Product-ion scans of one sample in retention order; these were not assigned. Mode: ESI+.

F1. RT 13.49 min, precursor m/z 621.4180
177.172=400 193.138=489 287.229=400 299.127=533 332.095=999 335.261=444 346.053=577 416.263=510 427.253=400 487.594=466 544.538=466 558.534=444 561.028=400 565.275=400 566.441=888 581.049=599 581.438=799 587.529=732

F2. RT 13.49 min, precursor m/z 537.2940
110.108=119 158.163=46 181.146=43 201.107=41 225.172=41 233.144=50 251.058=46 270.230=54 282.277=74 283.170=193 300.310=50 327.067=80 327.082=39 347.125=52 351.258=43 361.341=72 384.308=72 397.154=358 398.160=39 403.382=46 420.396=48 438.370=50 439.315=52 467.239=999 468.228=48 468.249=143 473.489=63 490.489=67 498.153=41 498.227=43 519.361=43 520.500=41 520.526=102 533.518=39

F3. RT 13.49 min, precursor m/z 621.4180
69.070=46 85.104=41 135.116=48 194.189=85 203.177=41 208.137=51 264.073=58 270.039=41 283.088=55 295.213=41 296.151=48 322.214=46 362.336=46 390.264=53 468.197=41 492.993=90 534.979=67 535.449=44 538.961=95 540.256=62 570.845=69 577.528=92 604.504=41 621.418=999

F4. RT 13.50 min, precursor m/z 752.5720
117.093=41 175.129=45 175.140=47 227.203=999 228.204=80 233.175=37

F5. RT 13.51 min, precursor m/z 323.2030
82.068=513 83.086=500 114.979=291 121.033=486 153.054=250 156.083=278 186.130=569 200.148=361 211.147=333 212.135=250 216.974=278 219.096=291 238.129=305 242.103=291 247.140=500 249.989=264 252.076=278 253.090=250 253.177=416 254.119=333 266.010=250 266.024=888 266.192=291 266.997=264 267.009=319 267.025=278 279.090=250 281.057=347 281.124=250 282.044=416 282.067=999 283.043=402 283.056=305 307.152=250 323.206=250

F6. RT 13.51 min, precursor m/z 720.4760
133.087=35 145.122=31 159.138=31 181.129=52 211.093=55 256.187=36 263.275=31 301.102=33 302.083=80 311.185=36 315.707=50 330.247=31 356.274=40 393.218=41 412.260=73 441.299=40 467.368=35 474.847=38 491.359=47 515.391=52 516.402=31 523.421=35 528.448=41 545.379=31 569.281=41 573.458=36 580.514=97 581.418=31 631.451=40 654.483=31 674.515=36 703.572=35 720.481=999

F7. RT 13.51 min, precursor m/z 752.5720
175.139=36 227.202=999 228.207=122

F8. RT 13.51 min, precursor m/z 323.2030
79.055=231 107.048=231 123.104=295 147.121=423 160.100=256 180.111=448 191.066=256 198.126=295 210.119=320 212.147=974 224.133=256 238.169=256 239.930=231 242.091=384 249.112=436 265.020=269 265.030=351 266.029=282 267.014=320 282.056=939 282.065=485 282.217=269 282.235=500 282.287=448 283.041=256 283.053=510 299.097=999 305.093=231

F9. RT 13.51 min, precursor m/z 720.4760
108.087=146 115.082=94 117.092=79 133.109=90 157.103=118 219.146=102 262.145=106 279.200=126 295.131=71 297.239=71 347.267=71 369.324=71 381.242=390 449.370=83 483.343=71 498.419=71 552.390=94 563.511=205 618.534=94 642.458=118 647.312=134 657.468=98 666.524=71 674.514=71 703.151=114 703.462=138 720.471=999

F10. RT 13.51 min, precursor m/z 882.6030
69.047=26 139.069=21 171.126=21 175.137=22 191.125=63 215.174=21 267.193=21 313.229=22 349.256=24 433.361=23 562.373=38 584.365=21 600.339=23 626.491=29 667.130=33 671.299=62 730.489=23 766.717=22 823.652=24 835.564=21 842.756=49 846.588=26 866.463=23 882.595=999

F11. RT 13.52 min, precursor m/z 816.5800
99.089=63 111.048=193 129.057=53 173.068=53 183.107=53 201.126=116 224.163=130 240.100=56 307.138=69 311.208=53 327.244=137 327.259=999 328.232=53 328.251=58 328.263=82 345.272=63 402.224=56 441.324=100 445.300=58 524.398=85 527.360=973 528.360=291 529.265=119 529.381=71 554.376=50 565.400=58 590.446=74 591.367=53 655.395=53 655.417=50 659.452=103 685.565=53 724.508=50 730.468=50 770.515=53 800.560=74

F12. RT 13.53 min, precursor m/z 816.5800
99.079=55 129.059=52 173.158=60 215.161=52 233.175=52 249.140=57 267.993=68 327.251=846 327.263=589 341.014=52 355.068=94 401.213=52 402.210=110 405.373=63 407.317=68 412.757=193 455.288=52 492.281=55 527.351=813 527.372=494 528.358=283 528.377=155 538.476=78 553.412=65 636.561=99 655.418=167 656.392=57 735.540=76 757.621=63 770.520=55 774.654=55 774.940=63 775.495=76 783.748=89 798.570=60 816.587=999

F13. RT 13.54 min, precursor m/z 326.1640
89.068=999 133.082=450 146.057=450 155.061=525 183.083=450 186.218=500 199.143=450 201.083=525 215.034=450 215.893=600 225.135=450 227.115=550 268.996=500 269.127=974 270.215=724 297.147=450 326.166=650

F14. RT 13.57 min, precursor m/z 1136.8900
115.107=655 115.116=724 173.160=724 266.252=965 445.008=758 461.053=689 688.402=792 849.391=724 875.997=965 920.585=999 1115.906=792 1118.859=689 1129.265=689

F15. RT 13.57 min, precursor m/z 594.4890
139.064=322 143.102=339 149.089=305 161.129=999 201.170=931 207.038=372 208.116=372 215.059=457 263.168=406 274.265=609 281.072=643 282.205=322 309.329=745 310.280=406 310.313=389 310.330=305 323.964=305 325.318=305 326.976=643 328.256=355 352.172=457 371.092=406 397.396=406 449.217=389 457.144=508 474.454=677 475.261=389 506.195=322 531.426=677 531.470=339 550.500=440

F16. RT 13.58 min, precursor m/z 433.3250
67.053=352 95.088=423 111.081=370 121.100=528 123.114=370 131.083=387 135.121=387 137.136=440 147.117=511 149.099=458 157.107=722 163.056=520 163.064=836 177.049=352 177.079=476 189.162=405 195.019=370 215.177=423 216.046=423 217.199=810 218.150=423 219.122=999 219.129=423 219.198=634 227.152=599 231.188=440 235.221=792 259.251=511 286.260=493 317.333=898 323.101=387 327.309=352 383.383=757 387.234=440 390.155=405 416.348=405

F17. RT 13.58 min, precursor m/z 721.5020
97.067=49 117.087=103 157.096=89 186.118=51 219.216=70 273.181=89 293.210=73 295.242=81 301.067=54 327.185=89 340.235=143 358.242=60 415.321=60 426.286=60 445.226=49 464.256=60 533.334=92 548.357=60 563.525=146 583.551=84 643.555=87 678.468=73 681.398=51 704.134=51 704.704=76 721.503=999

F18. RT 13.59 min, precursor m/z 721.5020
81.034=72 97.062=45 117.090=50 125.057=60 155.205=80 175.128=57 215.144=60 228.197=47 231.166=120 313.180=102 349.281=77 382.455=90 399.297=57 410.303=100 419.252=50 435.726=47 435.812=55 453.362=60 476.327=50 507.382=55 520.418=62 523.454=52 542.441=47 583.261=55 589.815=45 659.565=107 679.426=60 679.461=90 700.497=52 721.512=999

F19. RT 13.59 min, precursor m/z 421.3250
81.075=405 97.096=233 99.028=181 109.099=361 114.097=172 133.094=276 135.121=999 137.130=327 147.087=181 147.118=276 148.086=396 149.018=181 163.151=370 178.169=267 189.168=405 195.123=431 205.203=198 209.138=198 213.124=172 218.193=198 219.219=172 227.142=172 231.178=198 231.208=198 233.234=473 234.241=284 259.250=181 271.169=181 275.275=198 276.280=233 287.268=387 312.327=405 331.333=215 371.371=241 372.378=439 403.079=198

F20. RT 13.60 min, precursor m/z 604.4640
74.097=679 105.003=346 121.098=230 151.093=307 167.072=320 183.137=230 196.144=359 235.110=243 255.230=230 256.187=397 269.226=230 292.216=256 299.301=589 350.260=256 352.087=230 389.270=487 401.380=256 403.337=346 404.252=282 433.155=346 477.400=282 492.222=282 501.319=230 505.340=230 531.419=397 576.331=230 586.483=461 604.468=999

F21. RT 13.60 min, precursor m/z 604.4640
74.097=718 104.108=338 173.129=999 190.022=394 195.100=267 202.039=282 224.233=253 235.179=267 297.267=253 354.079=282 493.397=380 532.763=282 557.298=324 562.276=831 572.298=282 587.315=282 587.515=282

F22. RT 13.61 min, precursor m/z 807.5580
117.086=13 117.096=15 131.075=36 188.147=17 233.164=13 273.178=32 311.270=13 335.227=14 337.118=15 337.239=13 382.300=15 383.145=15 409.351=15 495.317=15 495.332=15 509.341=13 513.945=15 519.344=13 523.370=14 570.438=26 592.967=28 611.467=15 619.425=13 665.449=14 700.614=14 726.600=39 726.948=28 734.623=13 737.328=13 766.700=15 767.917=15 793.049=15 793.219=14 807.562=999

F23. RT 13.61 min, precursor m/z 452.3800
57.070=58 83.089=106 89.060=81 100.039=477 127.110=34 127.150=63 128.075=43 133.088=166 133.101=40 145.056=31 182.118=999 183.128=38 189.152=32 200.126=66 260.199=37 339.181=37 354.342=51 411.350=56 411.365=160 412.362=81 436.310=35

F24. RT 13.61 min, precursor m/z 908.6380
99.081=406 147.121=375 193.142=656 206.131=390 211.173=297 223.135=375 273.190=421 310.205=718 330.295=375 338.219=421 339.217=531 397.261=999 397.279=515 405.358=343 437.270=343 440.403=546 455.292=515 471.901=406 506.327=578 506.356=468 572.394=531 575.304=937 594.557=328 601.410=312 622.407=312 677.444=375 691.386=328 737.506=484 748.561=343 749.527=500 752.143=359 757.019=453 822.650=312 845.702=484 854.610=328 908.644=803

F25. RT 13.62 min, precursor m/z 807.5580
113.137=9 117.095=20 145.101=9 206.139=12 207.061=10 249.188=10 253.214=12 291.160=18 295.198=11 333.273=9 335.152=11 363.249=9 398.199=13 485.251=11 496.342=10 509.431=14 511.289=11 525.144=12 535.453=13 543.521=11 569.351=23 573.592=18 576.664=11 602.576=12 603.540=10 614.594=10 619.434=10 648.447=10 654.816=50 701.746=11 701.909=10 724.965=12 755.614=16 771.555=16 793.186=9 807.558=999

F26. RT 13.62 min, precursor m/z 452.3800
85.100=67 95.084=49 100.041=625 100.050=84 101.029=40 126.096=40 133.088=55 134.090=49 177.114=68 182.117=999 182.148=39 183.125=93 239.148=86 295.104=33 354.315=37 411.363=143 411.388=100 412.369=117 413.282=31 429.281=33

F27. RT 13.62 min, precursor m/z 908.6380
115.079=428 133.097=606 173.113=214 186.129=285 194.122=345 219.020=214 233.177=214 252.161=380 252.177=297 281.164=273 388.238=238 400.244=582 446.177=285 484.837=238 527.185=285 549.484=677 554.932=475 563.362=541 563.383=999 572.394=380 576.322=285 607.288=214 621.428=392 659.419=238 687.483=273 710.375=214 740.493=250 824.282=238 824.451=214 828.971=250 845.513=404 891.774=285

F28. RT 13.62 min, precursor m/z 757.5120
87.048=6 115.081=6 117.965=6 123.118=6 213.111=7 226.006=7 262.207=8 280.097=6 281.056=7 333.269=28 356.005=6 384.197=9 441.387=7 489.864=7 528.784=11 557.365=10 596.450=10 614.538=7 617.553=6 677.604=8 678.485=10 712.577=7 757.520=999

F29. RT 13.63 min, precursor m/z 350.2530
93.071=560 109.067=585 166.103=585 167.073=683 197.029=487 207.033=487 207.130=512 215.088=536 227.740=950 229.087=585 235.136=463 239.098=439 247.143=439 249.109=487 251.090=463 263.163=487 306.225=999 308.227=487 330.047=463

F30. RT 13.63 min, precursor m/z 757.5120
133.100=14 233.171=9 243.212=12 279.110=10 347.260=10 359.215=8 480.465=8 498.020=11 500.413=11 503.315=9 513.358=10 520.313=10 546.862=17 584.492=10 589.309=8 642.266=9 669.496=8 673.435=9 677.496=11 679.959=15 684.439=9 708.041=11 716.466=18 739.746=9 740.469=11 757.514=999

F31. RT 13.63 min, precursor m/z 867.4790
123.082=13 175.127=13 175.138=17 191.134=15 418.246=23 428.369=20 488.306=14 508.405=13 579.500=17 589.539=13 619.484=17 638.497=32 710.347=13 769.605=15 796.554=14 803.636=15 805.519=13 822.509=13 836.527=14 867.475=999

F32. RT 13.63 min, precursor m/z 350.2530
123.081=279 167.999=209 184.116=232 235.082=290 251.132=314 251.180=755 263.149=441 265.198=999 278.193=209 279.195=221 295.212=290 344.770=209 350.249=764

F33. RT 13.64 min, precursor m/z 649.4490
107.087=120 137.109=174 159.136=144 177.161=108 217.181=108 347.309=223 382.213=138 393.228=114 439.374=108 449.288=181 487.341=126 500.453=487 527.939=114 551.351=283 556.386=120 565.830=120 587.458=138 597.492=108 605.495=132 605.550=120 608.923=108 619.085=181 649.440=999

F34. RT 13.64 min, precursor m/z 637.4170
144.074=368 153.089=168 201.127=152 216.095=160 269.056=144 285.104=200 332.263=144 336.193=160 353.182=320 396.743=176 400.762=160 402.115=160 425.762=224 432.778=160 439.274=144 454.290=224 468.852=144 496.434=168 570.386=200 581.365=160 596.405=160 601.454=224 637.414=999

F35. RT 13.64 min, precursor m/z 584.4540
119.084=275 131.070=405 133.083=290 137.046=449 177.116=999 178.118=348 193.082=304 197.193=261 205.195=333 207.141=261 216.065=275 284.286=507 356.268=290 371.240=261 413.208=319 511.412=319 525.346=290 537.495=261 543.301=261 566.461=290 584.450=304

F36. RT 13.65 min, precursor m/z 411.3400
62.060=351 83.083=132 85.014=146 95.085=351 95.093=999 97.106=179 103.067=404 109.100=152 109.112=536 111.112=126 115.053=139 122.898=152 123.115=132 125.140=371 133.039=159 135.114=285 137.133=146 149.060=152 154.164=205 157.098=165 157.104=212 166.042=159 166.166=159 177.115=198 193.199=139 203.143=126 203.151=165 248.158=132 285.240=159 316.232=172 329.281=119 329.299=132 330.120=410 330.220=119 337.294=132 351.167=119

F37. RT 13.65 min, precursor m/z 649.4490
117.095=999 125.098=510 173.128=387 175.137=428 211.087=428 211.098=367 242.079=469 271.146=612 283.180=367 319.292=367 369.232=489 371.255=367 405.182=489 421.372=550 424.994=856 430.300=999 449.295=469 471.363=489 478.329=489 479.290=489 480.163=367 489.269=408 494.417=489 503.484=550 525.493=510 551.335=612 569.005=449 586.463=428 587.544=387 606.431=367 609.350=367

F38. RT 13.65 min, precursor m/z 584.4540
83.088=187 89.060=162 129.096=272 131.068=247 133.086=646 134.087=204 135.077=153 140.119=281 177.119=162 221.078=153 221.142=553 223.045=213 250.154=468 265.173=153 327.232=196 343.222=153 369.342=153 371.229=999 371.246=253 371.343=238 384.284=306 396.097=153 435.320=221 454.375=213 457.263=196 463.262=204 503.273=153 503.475=204 556.840=221 567.527=238

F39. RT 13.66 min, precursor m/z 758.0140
87.045=257 99.078=342 99.088=585 112.976=385 117.089=257 118.094=285 200.181=300 214.184=300 236.172=999 269.201=357 277.189=271 279.145=257 289.166=271 319.184=285 346.162=285 353.263=257 356.199=342 377.248=257 389.145=285 419.263=300 445.190=300 456.341=471 503.097=271 650.552=342 653.587=357 670.425=728 695.409=300 695.559=285 699.575=271 713.413=314 715.569=285 730.441=599

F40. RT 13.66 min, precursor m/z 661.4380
136.060=418 139.153=534 225.137=418 231.150=418 245.225=465 360.089=465 418.225=999 424.781=534 460.277=465 501.309=441 523.505=651 569.382=511 605.464=558 619.371=441 641.885=558 643.531=558

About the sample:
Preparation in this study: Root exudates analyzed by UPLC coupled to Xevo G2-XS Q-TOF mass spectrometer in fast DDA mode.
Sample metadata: run type: pooled QC
Title: CoverCrop RootExudates LCMS/MS DDA
Keywords: cover crops
Accession: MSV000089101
